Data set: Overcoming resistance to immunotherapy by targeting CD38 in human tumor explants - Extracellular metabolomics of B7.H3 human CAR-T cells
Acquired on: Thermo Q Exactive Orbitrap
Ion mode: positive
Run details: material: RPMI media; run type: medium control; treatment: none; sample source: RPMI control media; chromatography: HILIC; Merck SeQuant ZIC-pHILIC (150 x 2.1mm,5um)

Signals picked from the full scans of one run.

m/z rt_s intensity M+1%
287.124 647 4.3e5 -
189.087 647 4.2e5 -
195.077 647 4.1e5 -
257.077 647 4.1e5 -
234.097 647 4.0e5 -
264.071 647 4.0e5 -
152.034 647 3.8e5 -
255.098 647 3.7e5 -
855.750 647 3.5e5 -
183.077 647 3.4e5 -
116.034 647 3.4e5 -
256.082 647 3.4e5 -
196.061 647 3.2e5 -
438.843 648 2.0e6 6
433.887 648 1.1e6 -
540.835 648 5.1e5 -
172.024 649 1.8e6 -
143.045 649 8.6e5 -
358.876 651 4.2e5 -
280.066 652 1.3e6 10
244.045 652 7.8e5 -
148.043 652 7.0e5 -
146.027 652 4.1e5 -
150.055 652 3.5e5 -
339.103 653 1.7e6 13
365.083 653 1.4e6 13
223.075 653 9.2e5 -
347.072 655 2.7e6 14
495.220 655 3.9e5 -
248.114 655 3.6e5 -
239.139 656 1.7e6 -
149.071 656 6.0e5 -
198.097 656 4.4e5 -
337.088 656 4.1e5 -
214.091 657 1.4e6 9
279.082 657 8.3e5 -
194.085 657 6.9e5 -
203.053 657 5.7e5 -
263.124 657 5.2e5 -
293.145 657 4.1e5 -
369.054 657 3.9e5 -
319.077 657 3.7e5 -
471.219 658 2.3e6 -
245.077 658 9.8e5 -
295.150 658 4.3e5 -
300.082 658 3.6e5 -
353.119 659 9.5e5 -
318.093 659 9.4e5 -
288.083 659 5.4e5 -
340.087 660 1.6e6 -
342.140 662 2.3e6 -
291.119 662 2.0e6 -
295.114 662 1.8e6 -
310.113 662 1.4e6 -
525.222 662 9.9e5 -
268.103 662 7.5e5 -
261.072 662 7.1e5 -
521.112 663 9.4e5 26
472.222 663 4.5e5 -
337.217 663 3.7e5 -
912.601 663 3.6e5 -
337.102 663 3.2e5 -
548.261 664 1.8e6 17
519.124 664 1.6e6 -
203.114 664 7.6e5 -
257.125 664 5.5e5 -
202.124 664 4.2e5 -
187.119 664 4.1e5 -
158.093 664 3.5e5 -
216.123 664 3.4e5 -
175.119 665 2.3e6 -
440.149 665 2.2e6 -
363.168 665 2.1e6 16
341.164 665 2.0e6 31
247.104 665 1.8e6 11
415.149 665 9.3e5 -
217.130 665 9.0e5 -
260.113 665 7.6e5 -
301.150 665 6.3e5 -
362.173 665 5.1e5 -
340.666 665 5.1e5 -
278.124 665 4.6e5 -
291.166 665 4.6e5 -
345.157 665 4.3e5 -
518.127 665 3.9e5 -
170.093 665 3.6e5 -
359.154 666 2.1e6 18
457.131 666 1.5e6 19
317.146 666 8.2e5 -
152.047 666 7.9e5 -
245.124 666 7.8e5 -
262.071 666 7.7e5 -
266.150 666 7.2e5 -
84.292 666 6.2e5 -
353.167 666 5.9e5 -
275.171 666 5.2e5 -
70.065 666 4.3e5 -
351.150 666 4.2e5 -
338.192 666 3.9e5 -
442.148 667 1.4e6 20
257.161 667 8.2e5 -
333.140 667 4.6e5 -
337.010 668 8.5e5 -
337.205 668 8.4e5 -
309.109 668 6.9e5 -
129.055 668 3.8e5 -
83.060 670 3.3e6 -
112.087 670 3.0e6 -
184.108 670 8.9e5 -
111.044 670 8.4e5 -
199.108 670 5.2e5 -
198.113 670 5.0e5 -
295.114 671 3.0e6 -
231.098 671 2.0e6 -
250.092 671 1.9e6 -
277.103 671 1.7e6 -
132.077 671 1.7e6 -
292.103 671 1.7e6 -
268.103 671 1.6e6 -
165.088 671 1.5e6 -
106.050 671 1.1e6 -
278.087 671 8.3e5 -
553.181 671 7.3e5 -
231.061 671 5.3e5 -
206.114 671 5.2e5 -
276.108 671 3.6e5 -
314.108 672 1.1e6 -
133.105 672 6.1e5 -
331.148 672 4.4e5 -
274.056 673 1.3e6 11
130.086 673 9.5e5 -
252.993 674 8.3e5 -
291.155 674 7.1e5 -
172.108 674 4.5e5 -
305.146 674 4.3e5 -
414.951 674 4.1e5 -
265.103 674 3.9e5 -
130.123 674 3.3e5 -
315.152 675 2.5e6 12
210.061 675 2.1e6 -
323.156 675 1.5e6 15
181.009 675 6.2e5 -
291.083 675 4.2e5 -
291.130 677 5.5e5 -
362.070 677 4.6e5 -
419.080 677 4.2e5 -
369.101 677 4.1e5 -
300.108 678 1.0e6 -
365.083 678 7.2e5 -
204.148 679 8.0e5 -
158.129 679 4.1e5 -
138.055 680 1.4e6 -
234.122 680 3.2e5 -
342.140 681 2.9e6 -
291.119 681 2.0e6 -
295.114 681 1.2e6 -
273.108 681 1.1e6 -
310.113 681 9.7e5 -
231.098 681 6.8e5 -
203.140 682 4.2e5 -
112.087 683 2.8e6 -
203.143 683 4.0e5 -
157.080 683 3.7e5 -
299.037 685 6.6e5 -
258.061 686 6.5e5 -
221.150 687 6.0e5 -
236.124 687 5.8e5 -
417.064 687 5.6e5 -
452.081 687 4.9e5 17
427.096 688 1.6e6 15
434.106 688 8.4e5 -
329.047 688 4.4e5 -
247.056 689 7.2e5 -
309.130 693 6.5e5 -
381.065 694 5.9e5 -
295.094 695 1.8e6 -
464.130 695 1.0e6 23
145.061 695 8.5e5 -
240.146 697 3.4e5 -
276.155 700 5.7e5 -
309.129 701 1.6e6 -
234.077 701 5.6e5 -
273.145 702 5.0e5 -
192.051 703 6.7e5 -
582.274 705 3.4e5 -
173.104 706 9.1e5 6
293.102 706 4.5e5 -
166.086 707 1.2e6 -
120.081 707 7.6e5 -
291.155 707 6.8e5 14
364.099 710 1.5e6 14
331.148 710 5.3e5 15
201.984 713 8.9e5 -
238.038 713 3.5e5 -
347.072 714 1.0e6 13
171.113 715 1.8e6 -
619.167 716 1.9e6 20
147.113 716 8.1e5 7
307.077 718 9.7e5 13
164.067 721 1.9e6 5
